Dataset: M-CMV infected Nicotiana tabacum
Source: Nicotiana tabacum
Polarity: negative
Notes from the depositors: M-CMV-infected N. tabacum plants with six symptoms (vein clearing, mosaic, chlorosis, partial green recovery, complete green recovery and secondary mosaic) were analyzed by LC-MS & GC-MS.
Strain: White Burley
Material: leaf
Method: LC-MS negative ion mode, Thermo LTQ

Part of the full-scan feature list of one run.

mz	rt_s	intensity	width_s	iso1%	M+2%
586.4	224	7.4e2	6	-	-
342.2	224	5.1e2	6	-	-
405.3	225	2.9e3	4	30	-
250.9	225	1.8e3	7	-	-
371.3	225	1.6e3	3	-	-
600.4	225	9.1e2	2	51	-
372.4	225	8.0e2	7	-	-
523.2	225	6.8e2	14	-	-
475.3	225	5.8e2	4	-	-
890.5	225	5.3e2	3	-	-
717.5	225	5.0e2	7	-	-
396.1	225	2.1e3	3	-	-
243.1	225	1.8e3	5	-	-
417.3	225	1.3e3	4	38	-
224.2	225	8.6e2	5	-	-
176.1	225	5.7e2	12	-	-
512.4	225	5.5e2	7	-	-
316.3	225	5.5e2	8	-	-
386.4	225	5.3e2	4	-	-
321.2	226	3.4e3	2	17	-
965.4	226	2.8e3	2	47	27
253.1	226	2.7e3	2	-	-
403.2	226	2.2e3	3	29	-
267.1	226	1.2e3	7	-	-
275.1	226	6.2e2	9	-	-
819.3	226	4.1e3	5	-	-
293.2	226	1.2e3	3	-	-
341.2	226	1.0e3	7	-	-
495.3	226	6.5e2	8	-	-
587.4	227	3.2e3	2	33	-
576.4	227	1.0e3	2	49	-
435.2	227	7.1e2	12	-	-
809.5	227	7.1e2	4	-	-
640.1	227	5.9e2	5	-	-
387.2	227	3.2e3	3	27	27
111.1	227	1.6e3	4	-	-
535.4	227	1.2e3	4	-	-
444.4	227	1.2e3	2	-	-
785.4	227	9.1e2	4	-	-
410.2	227	6.1e2	3	-	-
